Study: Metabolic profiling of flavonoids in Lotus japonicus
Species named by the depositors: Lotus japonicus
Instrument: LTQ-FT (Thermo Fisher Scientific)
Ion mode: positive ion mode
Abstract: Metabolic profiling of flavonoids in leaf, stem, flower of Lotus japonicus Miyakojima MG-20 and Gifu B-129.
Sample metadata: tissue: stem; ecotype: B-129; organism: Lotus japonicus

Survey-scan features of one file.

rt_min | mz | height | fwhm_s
6.38 | 543.133 | 2.7e5 | 18
6.38 | 704.214 | 2.3e5 | 14
6.38 | 707.223 | 2.2e5 | 18
6.38 | 705.186 | 1.7e5 | 18
6.38 | 527.159 | 1.2e5 | 18
6.38 | 867.284 | 9.5e4 | 14
6.38 | 522.203 | 9.4e4 | 14
6.38 | 696.727 | 5.5e4 | 14
6.38 | 475.177 | 4.8e4 | 18
6.38 | 366.109 | 4.7e4 | 21
6.38 | 543.123 | 4.2e4 | 25
6.38 | 249.206 | 4.0e4 | 25
6.44 | 875.273 | 1.5e5 | 14
6.44 | 490.177 | 6.6e4 | 18
6.44 | 360.147 | 6.2e4 | 29
6.50 | 305.134 | 7.5e4 | 11
6.56 | 759.164 | 5.1e4 | 21
7.18 | 1139.609 | 4.2e4 | 211
7.18 | 249.206 | 4.1e4 | 99
7.24 | 1139.653 | 3.6e5 | 208
7.37 | 376.038 | 9.2e4 | 39
7.97 | 376.038 | 6.9e4 | 105
9.65 | 376.038 | 6.2e4 | 19
9.78 | 228.134 | 1.1e5 | 15
10.10 | 615.036 | 7.6e4 | 24
10.17 | 376.038 | 6.9e4 | 108
10.17 | 249.206 | 4.1e4 | 72
10.58 | 551.352 | 3.9e4 | 89
11.38 | 249.206 | 4.0e4 | 20
12.32 | 249.206 | 4.1e4 | 72
12.54 | 483.066 | 4.3e4 | 57
12.66 | 839.407 | 2.2e5 | 34
12.66 | 376.038 | 1.0e5 | 346
12.78 | 378.035 | 9.9e4 | 514
12.78 | 1146.754 | 4.9e4 | 64
13.34 | 249.206 | 4.4e4 | 23
14.05 | 268.104 | 9.8e4 | 29
14.31 | 249.206 | 4.6e4 | 56
14.42 | 641.191 | 2.2e5 | 26
14.42 | 321.099 | 1.3e5 | 22
14.60 | 249.206 | 5.2e4 | 26
14.97 | 641.191 | 2.2e5 | 22
14.97 | 321.099 | 1.3e5 | 18
15.15 | 249.206 | 5.0e4 | 54
16.15 | 1146.754 | 4.5e4 | 63
16.36 | 249.206 | 4.7e4 | 23
16.67 | 1188.802 | 9.5e4 | 19
16.67 | 336.311 | 7.9e4 | 23
16.73 | 249.206 | 4.1e4 | 16
16.94 | 249.206 | 4.7e4 | 32
17.74 | 249.206 | 5.2e4 | 28
18.01 | 249.206 | 4.6e4 | 24
18.40 | 249.206 | 4.7e4 | 16
18.47 | 439.193 | 7.7e4 | 23
18.54 | 444.148 | 4.5e4 | 23
18.66 | 298.068 | 5.5e4 | 11
18.84 | 277.139 | 2.6e5 | 29
18.84 | 408.639 | 5.6e4 | 29
18.90 | 282.095 | 1.6e5 | 29
18.90 | 538.192 | 1.5e5 | 22
18.90 | 298.069 | 1.2e5 | 22
18.90 | 541.201 | 9.6e4 | 25
19.38 | 409.141 | 3.9e4 | 32
19.44 | 416.626 | 8.6e4 | 32
19.44 | 400.651 | 5.4e4 | 32
19.50 | 282.095 | 5.3e5 | 32
19.50 | 546.179 | 1.2e5 | 29
19.50 | 269.096 | 5.3e4 | 32
19.56 | 538.192 | 6.9e5 | 29
19.56 | 277.139 | 6.7e5 | 29
19.56 | 260.113 | 3.8e5 | 29
19.56 | 541.201 | 3.1e5 | 29
19.56 | 298.069 | 2.7e5 | 25
19.56 | 519.219 | 1.9e5 | 25
19.56 | 422.166 | 1.1e5 | 21
19.56 | 538.183 | 1.0e5 | 29
19.56 | 541.191 | 4.2e4 | 36
19.62 | 408.639 | 1.2e5 | 36
19.62 | 530.204 | 9.2e4 | 29
19.62 | 536.245 | 4.0e4 | 29
20.30 | 249.206 | 5.0e4 | 84
20.37 | 350.145 | 4.0e4 | 16
20.44 | 687.211 | 4.8e4 | 20
20.57 | 271.188 | 3.9e4 | 86
21.03 | 249.206 | 5.2e4 | 35
21.29 | 480.172 | 5.1e4 | 15
21.29 | 485.127 | 4.3e4 | 19
21.74 | 249.206 | 4.7e4 | 64
21.74 | 1146.755 | 4.3e4 | 31
22.12 | 1222.786 | 1.6e5 | 23
22.12 | 370.295 | 1.5e5 | 19
22.45 | 1118.724 | 1.1e5 | 299
22.55 | 672.785 | 1.5e5 | 20
22.55 | 1124.640 | 8.6e4 | 539
22.61 | 542.224 | 5.1e5 | 20
22.61 | 284.111 | 4.1e5 | 20
22.61 | 279.155 | 2.1e5 | 20
22.61 | 523.250 | 1.6e5 | 20
22.61 | 545.232 | 1.5e5 | 20
22.61 | 300.084 | 1.4e5 | 20
22.61 | 411.663 | 1.3e5 | 24
22.61 | 550.210 | 1.1e5 | 20
22.61 | 534.235 | 9.1e4 | 20
22.61 | 542.214 | 7.7e4 | 20
22.61 | 325.137 | 4.8e4 | 20
22.61 | 419.649 | 4.5e4 | 20
22.66 | 1126.689 | 7.1e4 | 230
22.66 | 576.162 | 4.2e4 | 20
22.72 | 609.281 | 4.7e5 | 46
22.78 | 383.095 | 1.5e5 | 18
22.78 | 378.140 | 1.4e5 | 15
22.78 | 743.201 | 1.3e5 | 15
22.78 | 399.069 | 7.1e4 | 15
22.78 | 441.208 | 4.8e4 | 19
22.97 | 376.038 | 9.8e4 | 421
23.04 | 474.173 | 1.8e5 | 17
23.04 | 1119.727 | 7.4e4 | 299
23.04 | 249.206 | 5.1e4 | 31
23.08 | 271.188 | 4.0e4 | 17
23.20 | 266.233 | 4.0e4 | 72
23.65 | 249.206 | 5.7e4 | 34
23.65 | 266.233 | 4.5e4 | 27
23.90 | 271.188 | 4.1e4 | 84
24.16 | 266.233 | 4.1e4 | 50
24.29 | 773.214 | 9.3e4 | 23
24.35 | 483.207 | 5.6e4 | 16
24.35 | 249.206 | 4.7e4 | 31
24.48 | 376.038 | 1.0e5 | 52
24.60 | 205.097 | 2.7e5 | 14
24.66 | 623.209 | 5.5e5 | 14
24.66 | 205.097 | 2.9e5 | 18
24.66 | 1139.653 | 2.7e5 | 44
24.66 | 1305.787 | 1.4e5 | 14
24.66 | 409.187 | 1.1e5 | 14
24.66 | 453.296 | 8.5e4 | 18
24.66 | 441.101 | 5.4e4 | 14
24.66 | 457.074 | 4.8e4 | 14
24.66 | 311.605 | 4.7e4 | 14
24.72 | 766.268 | 8.6e4 | 15
24.79 | 651.240 | 1.8e5 | 15
24.79 | 593.198 | 7.1e4 | 18
24.85 | 249.206 | 4.4e4 | 24
24.99 | 611.161 | 2.5e5 | 23
24.99 | 387.126 | 4.1e4 | 12
25.16 | 266.233 | 4.3e4 | 16
25.35 | 389.051 | 4.6e4 | 19
25.41 | 249.206 | 5.2e4 | 85
25.47 | 376.038 | 1.2e5 | 166
25.53 | 1124.641 | 8.2e4 | 56
25.53 | 433.134 | 4.2e4 | 12
25.60 | 935.404 | 8.0e4 | 15
25.60 | 266.233 | 5.1e4 | 62
25.60 | 387.127 | 4.3e4 | 15
26.33 | 389.217 | 4.0e4 | 21
26.36 | 224.553 | 1.0e5 | 30
26.44 | 224.554 | 1.4e5 | 25
26.44 | 271.188 | 5.3e4 | 76
26.44 | 449.097 | 4.8e4 | 25
26.44 | 565.177 | 4.1e4 | 11
26.44 | 266.233 | 3.9e4 | 11
26.48 | 449.108 | 1.7e6 | 30
26.48 | 897.209 | 6.6e4 | 25
26.59 | 249.206 | 5.4e4 | 23
26.59 | 266.233 | 4.3e4 | 16
26.78 | 741.224 | 4.2e4 | 9
26.82 | 434.202 | 2.4e5 | 14
26.82 | 439.158 | 2.1e5 | 14
26.82 | 399.165 | 1.7e5 | 14
26.86 | 266.233 | 4.8e4 | 21
26.97 | 249.206 | 5.4e4 | 23
27.01 | 271.188 | 5.1e4 | 25
27.09 | 741.224 | 1.9e5 | 12
27.09 | 224.554 | 6.0e4 | 28
27.09 | 763.206 | 5.2e4 | 9
27.20 | 433.126 | 8.2e4 | 16
27.20 | 266.233 | 4.3e4 | 22
27.24 | 249.206 | 5.1e4 | 36
27.28 | 433.134 | 1.3e6 | 12
27.28 | 455.116 | 4.0e5 | 12
27.28 | 433.129 | 1.9e5 | 9
27.28 | 887.243 | 1.1e5 | 9
27.28 | 903.207 | 8.9e4 | 9
27.28 | 471.090 | 6.0e4 | 14
27.32 | 216.567 | 1.1e5 | 12
27.36 | 346.113 | 1.6e5 | 9
27.36 | 344.134 | 5.8e4 | 14
27.36 | 249.206 | 4.8e4 | 9
27.44 | 363.140 | 2.8e5 | 15
27.44 | 368.095 | 1.2e5 | 15
27.50 | 271.188 | 5.0e4 | 22
27.63 | 381.133 | 5.0e4 | 16
27.72 | 773.214 | 8.5e5 | 14
27.72 | 795.196 | 1.4e5 | 22
27.72 | 386.608 | 7.1e4 | 11
27.72 | 919.272 | 5.4e4 | 14
27.77 | 476.177 | 6.9e5 | 13
27.77 | 934.319 | 2.7e5 | 10
27.77 | 481.132 | 1.8e5 | 13
27.77 | 939.275 | 1.1e5 | 13
27.77 | 476.169 | 9.1e4 | 13
